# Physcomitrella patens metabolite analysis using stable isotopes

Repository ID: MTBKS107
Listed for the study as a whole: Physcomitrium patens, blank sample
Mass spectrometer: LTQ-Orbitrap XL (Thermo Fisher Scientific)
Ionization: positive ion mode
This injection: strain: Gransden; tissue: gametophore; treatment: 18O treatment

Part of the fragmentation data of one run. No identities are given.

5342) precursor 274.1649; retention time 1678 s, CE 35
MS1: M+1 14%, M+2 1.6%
1. 126.983;76
2. 130.057;302
3. 148.042;1000
4. 149.036;57
5. 256.035;87

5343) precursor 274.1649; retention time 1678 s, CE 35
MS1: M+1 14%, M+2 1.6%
1. 102.056;35
2. 126.896;56
3. 127.965;91
4. 130.056;295
5. 131.032;204
6. 148.058;1000
7. 149.082;710
8. 257.083;202

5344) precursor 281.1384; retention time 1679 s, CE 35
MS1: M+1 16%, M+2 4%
1. 105.072;49
2. 107.045;130
3. 119.117;37
4. 121.055;41
5. 129.149;37
6. 133.105;87
7. 143.071;70
8. 145.072;96
9. 147.152;42
10. 161.062;739
11. 171.178;274
12. 179.175;40
13. 189.104;1000
14. 206.982;140
15. 235.182;75
16. 248.998;31
17. 263.176;732
18. 265.046;315

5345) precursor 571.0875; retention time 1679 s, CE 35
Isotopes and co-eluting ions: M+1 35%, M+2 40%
1. 286.137;32
2. 287.134;83
3. 377.105;33
4. 393.120;226
5. 394.191;59
6. 405.190;86
7. 419.142;1000
8. 420.118;216
9. 435.082;151
10. 445.096;87
11. 511.141;50
12. 529.218;71
13. 542.995;50
14. 553.154;107

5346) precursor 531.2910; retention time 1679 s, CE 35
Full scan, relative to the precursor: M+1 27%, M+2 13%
1. 384.272;348
2. 402.043;42
3. 485.183;112
4. 513.148;1000

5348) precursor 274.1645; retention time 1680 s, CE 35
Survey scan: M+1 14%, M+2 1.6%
1. 126.880;89
2. 130.044;324
3. 148.050;1000
4. 149.070;54
5. 256.074;85

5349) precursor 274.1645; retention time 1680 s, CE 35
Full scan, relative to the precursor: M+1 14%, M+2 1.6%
1. 126.903;79
2. 127.954;101
3. 130.036;294
4. 131.050;210
5. 148.048;1000
6. 149.039;710
7. 257.095;194

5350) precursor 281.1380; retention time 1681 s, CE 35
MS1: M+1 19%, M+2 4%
1. 105.085;64
2. 107.109;105
3. 117.121;40
4. 119.079;38
5. 121.022;47
6. 133.039;92
7. 143.139;76
8. 145.102;105
9. 147.069;65
10. 161.135;727
11. 171.098;287
12. 179.197;39
13. 189.068;1000
14. 207.052;166
15. 235.068;78
16. 263.208;746
17. 265.056;422
18. 266.060;62

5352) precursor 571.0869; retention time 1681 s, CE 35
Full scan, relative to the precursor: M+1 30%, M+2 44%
1. 271.161;46
2. 286.215;32
3. 287.184;71
4. 393.119;223
5. 394.209;49
6. 405.209;94
7. 419.067;1000
8. 420.199;219
9. 434.676;41
10. 435.292;104
11. 436.154;38
12. 445.155;86
13. 511.247;80
14. 527.118;32
15. 529.041;75
16. 543.195;67
17. 553.042;231
18. 571.087;83

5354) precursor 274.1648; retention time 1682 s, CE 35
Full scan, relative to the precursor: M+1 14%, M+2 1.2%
1. 84.068;31
2. 126.872;98
3. 130.026;318
4. 148.072;1000
5. 149.017;50
6. 256.051;82

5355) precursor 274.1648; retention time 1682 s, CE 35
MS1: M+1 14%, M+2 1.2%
1. 115.055;46
2. 126.868;79
3. 127.958;97
4. 130.075;310
5. 131.031;192
6. 148.037;1000
7. 149.070;675
8. 257.037;193

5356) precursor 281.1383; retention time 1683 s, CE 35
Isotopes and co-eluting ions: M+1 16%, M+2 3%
1. 105.029;65
2. 107.039;109
3. 121.131;41
4. 133.152;67
5. 143.077;60
6. 145.047;69
7. 147.161;47
8. 161.076;765
9. 163.126;45
10. 171.056;306
11. 179.204;47
12. 189.105;1000
13. 235.208;77
14. 249.064;76
15. 253.106;40
16. 263.133;937
17. 265.110;939
18. 266.099;90

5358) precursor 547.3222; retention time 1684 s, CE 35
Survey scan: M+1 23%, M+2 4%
1. 251.139;57
2. 274.236;71
3. 281.235;172
4. 293.217;77
5. 299.104;122
6. 385.233;59
7. 400.240;64
8. 408.272;59
9. 473.717;79
10. 487.181;240
11. 502.447;76
12. 503.367;102
13. 511.170;123
14. 527.274;127
15. 529.111;1000
16. 530.389;100
17. 537.867;199
18. 538.907;118

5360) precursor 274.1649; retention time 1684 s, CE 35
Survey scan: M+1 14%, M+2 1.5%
1. 126.912;95
2. 130.057;315
3. 148.067;1000
4. 149.103;47
5. 256.053;76

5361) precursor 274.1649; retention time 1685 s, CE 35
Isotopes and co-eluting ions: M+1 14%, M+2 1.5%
1. 84.033;31
2. 102.048;35
3. 115.111;68
4. 126.885;62
5. 127.916;96
6. 130.028;334
7. 131.053;204
8. 148.100;1000
9. 149.159;647
10. 257.032;240

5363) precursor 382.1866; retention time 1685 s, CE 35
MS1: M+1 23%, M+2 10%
1. 121.135;34
2. 130.107;42
3. 148.020;68
4. 189.196;63
5. 217.227;397
6. 235.110;411
7. 244.162;163
8. 253.271;38
9. 318.229;145
10. 336.133;361
11. 346.130;91
12. 364.164;1000

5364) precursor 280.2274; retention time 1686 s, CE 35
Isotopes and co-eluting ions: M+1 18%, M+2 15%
1. 164.164;53
2. 166.040;41
3. 182.195;36
4. 219.196;436
5. 224.058;35
6. 236.127;31
7. 249.101;73
8. 252.097;35
9. 262.207;79
10. 265.050;1000

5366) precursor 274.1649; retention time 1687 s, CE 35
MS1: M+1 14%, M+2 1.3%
1. 126.890;95
2. 130.006;315
3. 148.079;1000
4. 149.100;47
5. 256.138;78

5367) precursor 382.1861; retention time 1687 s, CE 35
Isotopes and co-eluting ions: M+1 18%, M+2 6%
1. 121.029;33
2. 130.113;41
3. 148.158;67
4. 189.231;51
5. 217.126;494
6. 235.131;433
7. 244.101;190
8. 318.141;192
9. 336.158;433
10. 346.164;124
11. 364.211;1000

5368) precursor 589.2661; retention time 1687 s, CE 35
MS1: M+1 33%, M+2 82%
1. 557.221;1000
2. 571.333;32

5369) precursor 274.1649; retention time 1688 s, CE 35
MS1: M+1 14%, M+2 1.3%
1. 102.010;31
2. 126.887;76
3. 127.892;95
4. 130.086;314
5. 131.029;188
6. 148.026;1000
7. 149.048;729
8. 201.054;40
9. 215.204;35
10. 257.055;303
11. 258.096;30

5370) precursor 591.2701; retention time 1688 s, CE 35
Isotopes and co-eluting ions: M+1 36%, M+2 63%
1. 558.482;243
2. 559.265;1000

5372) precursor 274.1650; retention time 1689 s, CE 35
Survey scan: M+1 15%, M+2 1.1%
1. 114.087;60
2. 126.868;100
3. 129.991;335
4. 148.040;1000
5. 149.050;59
6. 228.160;44
7. 255.127;54
8. 256.036;92
9. 257.072;38

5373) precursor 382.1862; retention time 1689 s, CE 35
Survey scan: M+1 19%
1. 121.106;39
2. 130.124;49
3. 148.148;67
4. 189.202;56
5. 191.184;41
6. 199.168;36
7. 217.167;497
8. 235.144;491
9. 244.215;171
10. 253.096;41
11. 318.173;194
12. 336.159;412
13. 346.161;104
14. 364.163;1000

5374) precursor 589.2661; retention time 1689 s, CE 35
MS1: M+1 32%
1. 557.271;1000

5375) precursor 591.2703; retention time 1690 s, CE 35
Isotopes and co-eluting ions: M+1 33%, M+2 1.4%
1. 559.171;1000

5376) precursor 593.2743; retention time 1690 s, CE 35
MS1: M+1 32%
1. 561.194;1000
2. 575.235;40

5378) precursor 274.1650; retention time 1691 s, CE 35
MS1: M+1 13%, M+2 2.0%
1. 84.057;33
2. 114.113;95
3. 115.116;33
4. 126.867;100
5. 130.018;364
6. 148.050;1000
7. 149.072;65
8. 196.105;34
9. 228.093;67
10. 255.209;73
11. 256.120;111
12. 257.017;54

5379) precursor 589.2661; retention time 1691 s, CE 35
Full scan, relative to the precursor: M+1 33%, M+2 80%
1. 557.269;1000
2. 571.246;40

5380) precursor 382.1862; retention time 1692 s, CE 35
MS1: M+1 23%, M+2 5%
1. 121.067;39
2. 130.116;46
3. 148.149;69
4. 189.119;49
5. 217.173;533
6. 235.136;547
7. 244.293;140
8. 253.170;60
9. 318.206;184
10. 336.164;424
11. 338.205;40
12. 346.142;132
13. 364.088;1000

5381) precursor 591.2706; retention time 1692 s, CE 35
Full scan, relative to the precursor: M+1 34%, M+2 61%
1. 325.283;42
2. 559.162;1000
3. 573.180;68

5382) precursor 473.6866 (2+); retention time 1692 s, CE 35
1. 251.108;255
2. 455.240;67
3. 696.285;1000

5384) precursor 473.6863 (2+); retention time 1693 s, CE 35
1. 251.081;542
2. 454.240;67
3. 456.228;37
4. 696.255;1000
5. 697.305;279

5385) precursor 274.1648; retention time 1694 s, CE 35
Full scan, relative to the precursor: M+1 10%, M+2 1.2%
1. 127.008;73
2. 130.033;351
3. 148.029;1000
4. 196.126;39
5. 256.049;137

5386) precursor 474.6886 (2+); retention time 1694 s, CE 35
1. 251.080;433
2. 252.140;61
3. 454.222;83
4. 456.217;163
5. 457.003;30
6. 696.410;446
7. 697.343;1000
8. 698.348;516

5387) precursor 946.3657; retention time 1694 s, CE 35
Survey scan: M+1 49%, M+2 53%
1. 696.358;1000

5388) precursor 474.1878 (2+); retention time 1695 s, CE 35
1. 251.127;292
2. 456.326;32
3. 696.314;1000
4. 697.294;121

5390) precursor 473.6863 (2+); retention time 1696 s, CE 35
1. 251.100;590
2. 252.062;34
3. 452.193;38
4. 454.187;74
5. 455.154;41
6. 456.229;39
7. 696.319;1000
8. 697.313;274
9. 698.241;71

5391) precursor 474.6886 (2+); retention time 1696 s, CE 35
1. 251.104;408
2. 252.111;67
3. 454.152;89
4. 456.259;188
5. 696.276;337
6. 697.316;1000
7. 698.394;562

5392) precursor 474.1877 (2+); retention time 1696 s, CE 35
1. 251.034;260
2. 454.294;34
3. 456.183;55
4. 696.254;1000
5. 697.272;151

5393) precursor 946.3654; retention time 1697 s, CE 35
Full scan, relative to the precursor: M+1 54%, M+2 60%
1. 696.283;1000

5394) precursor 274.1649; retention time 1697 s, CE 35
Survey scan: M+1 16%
1. 114.143;44
2. 126.877;84
3. 130.140;405
4. 148.026;1000
5. 196.072;80
6. 256.003;184
7. 257.001;37

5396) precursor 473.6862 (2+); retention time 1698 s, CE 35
1. 251.088;627
2. 252.082;31
3. 452.222;65
4. 453.459;39
5. 454.256;134
6. 455.203;76
7. 456.288;64
8. 696.266;1000
9. 697.323;302
10. 698.305;34

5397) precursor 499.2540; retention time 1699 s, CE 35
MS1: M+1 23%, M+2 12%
1. 155.115;101
2. 227.101;132
3. 229.216;222
4. 271.234;168
5. 299.176;374
6. 309.241;116
7. 327.141;243
8. 337.303;250
9. 355.242;1000
10. 371.271;174
11. 373.276;106
12. 401.239;253
13. 425.249;423
14. 439.043;87
15. 463.278;187
16. 479.494;90
17. 480.357;419
18. 481.222;887

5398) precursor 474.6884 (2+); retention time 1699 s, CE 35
1. 251.072;403
2. 252.118;74
3. 327.348;40
4. 454.326;158
5. 456.226;287
6. 457.233;47
7. 465.341;31
8. 696.228;371
9. 697.314;1000
10. 698.333;688

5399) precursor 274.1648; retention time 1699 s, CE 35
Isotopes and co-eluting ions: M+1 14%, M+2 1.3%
1. 114.100;54
2. 115.155;35
3. 126.953;88
4. 129.978;361
5. 148.043;1000
6. 196.053;85
7. 256.053;189
8. 256.941;48

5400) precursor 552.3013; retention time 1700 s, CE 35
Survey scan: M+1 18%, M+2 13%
1. 229.161;38
2. 355.236;1000
3. 498.720;156
4. 499.410;476
5. 516.547;43
6. 517.273;56
7. 534.146;65

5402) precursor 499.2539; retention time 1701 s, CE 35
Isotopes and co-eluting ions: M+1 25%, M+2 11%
1. 229.171;167
2. 271.221;128
3. 299.186;247
4. 309.236;142
5. 327.213;157
6. 337.310;185
7. 355.160;807
8. 356.318;155
9. 371.225;135
10. 373.234;165
11. 401.285;510
12. 421.364;131
13. 425.185;341
14. 462.241;142
15. 463.223;216
16. 480.174;506
17. 481.217;1000
18. 482.322;305

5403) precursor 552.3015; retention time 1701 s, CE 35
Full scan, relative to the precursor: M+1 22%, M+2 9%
1. 355.230;1000
2. 498.586;110
3. 499.323;468
4. 516.452;33
5. 517.234;68
6. 534.219;61

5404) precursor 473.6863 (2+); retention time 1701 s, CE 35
1. 251.062;281
2. 453.186;66
3. 454.663;80
4. 455.293;130
5. 456.129;56
6. 696.294;1000

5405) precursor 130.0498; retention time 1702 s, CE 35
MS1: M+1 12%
1. 83.996;1000

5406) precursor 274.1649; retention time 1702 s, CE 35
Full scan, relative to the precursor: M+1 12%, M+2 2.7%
1. 114.151;49
2. 115.115;39
3. 126.925;97
4. 130.040;460
5. 148.020;1000
6. 196.170;96
7. 228.052;36
8. 256.031;221
9. 257.090;63

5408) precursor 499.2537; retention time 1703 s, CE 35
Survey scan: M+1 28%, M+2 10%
1. 227.255;150
2. 229.081;185
3. 271.091;168
4. 299.142;300
5. 309.214;151
6. 327.058;225
7. 337.328;207
8. 355.181;936
9. 371.230;197
10. 373.279;135
11. 401.230;676
12. 421.258;136
13. 425.223;300
14. 439.274;108
15. 463.183;234
16. 480.329;531
17. 481.301;1000
18. 482.271;198

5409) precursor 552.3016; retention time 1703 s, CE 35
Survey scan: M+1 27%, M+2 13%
1. 355.218;1000
2. 499.204;547
3. 517.164;75
4. 534.137;43

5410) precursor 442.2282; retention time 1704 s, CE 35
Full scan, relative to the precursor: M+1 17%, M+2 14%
1. 176.992;120
2. 201.049;131
3. 231.082;159
4. 247.042;273
5. 248.865;969
6. 275.135;236
7. 275.969;450
8. 294.044;157
9. 299.044;134
10. 316.840;427
11. 333.060;113
12. 350.260;319
13. 350.969;1000
14. 354.055;259
15. 368.141;141
16. 368.939;624
17. 423.753;139
18. 424.373;228

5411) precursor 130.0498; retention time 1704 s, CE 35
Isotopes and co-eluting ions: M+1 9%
1. 83.968;1000

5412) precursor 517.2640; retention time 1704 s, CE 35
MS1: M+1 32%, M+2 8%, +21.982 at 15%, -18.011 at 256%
1. 355.300;98
2. 373.148;31
3. 481.440;70
4. 499.176;1000

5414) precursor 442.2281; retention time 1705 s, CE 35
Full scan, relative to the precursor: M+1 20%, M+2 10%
1. 176.868;153
2. 195.124;101
3. 201.082;125
4. 231.155;130
5. 247.072;274
6. 248.279;115
7. 248.982;742
8. 275.178;201
9. 275.992;449
10. 294.102;184
11. 316.870;413
12. 333.089;107
13. 334.962;122
14. 350.251;312
15. 350.899;1000
16. 353.977;218
17. 368.833;774
18. 424.506;217

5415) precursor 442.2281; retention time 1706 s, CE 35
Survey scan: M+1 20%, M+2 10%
1. 176.874;139
2. 231.106;129
3. 246.988;256
4. 248.260;308
5. 249.137;611
6. 250.057;432
7. 276.076;477
8. 276.992;341
9. 294.019;156
10. 295.056;167
11. 316.867;273
12. 317.975;336
13. 350.914;959
14. 351.928;1000
15. 355.211;145
16. 368.815;504
17. 369.816;660
18. 425.299;512

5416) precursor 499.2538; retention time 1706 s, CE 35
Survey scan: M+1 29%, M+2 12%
1. 170.974;95
2. 227.273;165
3. 229.192;241
4. 253.166;90
5. 271.161;124
6. 281.122;93
7. 299.208;331
8. 309.238;167
9. 327.204;239
10. 337.158;175
11. 355.241;1000
12. 371.309;192
13. 373.155;134
14. 401.192;309
15. 425.233;427
16. 463.362;138
17. 480.298;148
18. 481.227;891

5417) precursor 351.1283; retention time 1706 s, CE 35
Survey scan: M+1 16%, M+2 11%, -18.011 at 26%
1. 143.060;95
2. 146.878;49
3. 201.039;789
4. 229.111;96
5. 247.089;271
6. 305.172;32
7. 307.077;32
8. 333.046;1000

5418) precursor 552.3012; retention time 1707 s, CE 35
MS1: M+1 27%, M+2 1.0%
1. 229.117;31
2. 355.177;1000
3. 498.595;141
4. 499.275;453
5. 517.151;56
6. 534.385;57

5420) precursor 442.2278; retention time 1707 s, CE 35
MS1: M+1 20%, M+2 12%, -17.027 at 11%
1. 176.900;129
2. 201.128;111
3. 231.016;155
4. 247.030;297
5. 249.082;791
6. 275.187;251
7. 276.017;472
8. 294.102;166
9. 299.079;112
10. 316.887;424
11. 332.924;109
12. 334.925;147
13. 350.306;340
14. 350.924;1000
15. 351.895;88
16. 354.076;250
17. 368.107;120
18. 368.848;761

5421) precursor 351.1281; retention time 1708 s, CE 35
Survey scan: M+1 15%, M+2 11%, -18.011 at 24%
1. 115.056;30
2. 142.987;135
3. 147.023;37
4. 187.127;30
5. 201.023;834
6. 205.122;34
7. 229.079;118
8. 247.040;347
9. 264.956;60
10. 307.228;36
11. 315.076;37
12. 333.204;1000

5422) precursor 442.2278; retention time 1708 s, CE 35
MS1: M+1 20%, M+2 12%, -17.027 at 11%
1. 176.873;191
2. 201.134;202
3. 247.103;293
4. 248.270;325
5. 248.998;619
6. 249.979;392
7. 275.857;574
8. 276.979;246
9. 293.926;223
10. 316.900;208
11. 317.893;369
12. 350.398;195
13. 351.124;1000
14. 352.110;998
15. 355.160;255
16. 369.072;630
17. 369.854;513
18. 425.324;416

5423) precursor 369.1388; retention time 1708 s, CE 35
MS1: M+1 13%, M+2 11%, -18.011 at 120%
1. 142.988;60
2. 201.018;146
3. 247.087;142
4. 333.106;91
5. 350.928;1000

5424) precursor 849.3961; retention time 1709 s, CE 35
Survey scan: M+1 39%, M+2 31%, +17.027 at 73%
1. 331.293;432
2. 373.338;433
3. 412.316;359
4. 503.974;405
5. 537.578;525
6. 583.203;611
7. 596.732;187
8. 601.586;546
9. 617.401;367
10. 686.517;174
11. 687.501;486
12. 689.272;341
13. 695.581;512
14. 805.197;1000
15. 813.635;554
16. 817.364;410
17. 831.125;655
18. 832.896;454

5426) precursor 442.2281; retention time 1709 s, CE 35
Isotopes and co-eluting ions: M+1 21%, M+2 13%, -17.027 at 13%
1. 176.851;122
2. 201.046;107
3. 231.132;87
4. 247.022;227
5. 249.001;619
6. 275.119;141
7. 275.953;386
8. 294.071;150
9. 299.031;90
10. 316.846;314
11. 333.009;109
12. 349.933;115
13. 350.886;1000
14. 354.067;183
15. 368.304;191
16. 368.923;561
17. 424.253;125
18. 424.898;104

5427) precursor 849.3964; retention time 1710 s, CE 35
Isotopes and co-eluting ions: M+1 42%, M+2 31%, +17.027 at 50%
1. 556.989;208
2. 581.202;420
3. 665.908;141
4. 686.273;185
5. 695.303;60
6. 708.479;194
7. 723.228;225
8. 725.578;326
9. 742.384;1000
10. 763.310;369
11. 767.099;563
12. 805.588;229
13. 813.560;126
14. 817.785;111
15. 821.338;395
16. 830.180;141
17. 832.277;564
18. 840.688;468

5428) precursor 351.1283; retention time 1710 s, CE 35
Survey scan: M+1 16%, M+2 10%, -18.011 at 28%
1. 143.012;104
2. 201.027;765
3. 229.044;84
4. 247.084;284
5. 265.031;32
6. 307.132;33
7. 315.147;31
8. 333.092;1000

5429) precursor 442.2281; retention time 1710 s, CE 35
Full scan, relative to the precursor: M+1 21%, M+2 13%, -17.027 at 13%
1. 230.959;195
2. 247.131;216
3. 249.130;642
4. 250.071;387
5. 275.226;156
6. 275.965;354
7. 276.985;306
8. 294.096;162
9. 317.096;216
10. 317.927;221
11. 334.026;146
12. 350.833;779
13. 351.953;1000
14. 355.137;179
15. 368.995;476
16. 370.002;556
17. 424.305;124
18. 425.166;255

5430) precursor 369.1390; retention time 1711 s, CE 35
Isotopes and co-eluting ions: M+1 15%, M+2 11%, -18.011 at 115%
1. 143.056;79
2. 201.053;186
3. 247.103;178
4. 333.012;96
5. 350.350;162
6. 351.008;1000

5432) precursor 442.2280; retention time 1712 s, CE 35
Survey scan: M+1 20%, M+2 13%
1. 176.968;109
2. 201.198;113
3. 230.904;138
4. 247.064;231
5. 249.035;620
6. 275.305;228
7. 275.970;346
8. 294.119;130
9. 298.974;71
10. 316.971;284
11. 332.832;106
12. 334.701;85
13. 350.243;189
14. 350.876;1000
15. 354.064;130
16. 368.241;83
17. 368.902;579
18. 424.496;252

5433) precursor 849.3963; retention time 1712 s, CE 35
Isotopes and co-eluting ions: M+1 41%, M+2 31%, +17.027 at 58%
1. 309.270;181
2. 311.230;158
3. 314.234;285
4. 507.488;87
5. 581.175;36
6. 601.069;181
7. 639.214;107
8. 669.162;53
9. 684.878;39
10. 687.781;123
11. 707.173;105
12. 792.754;195
13. 803.170;130
14. 805.407;94
15. 813.423;199
16. 831.491;1000
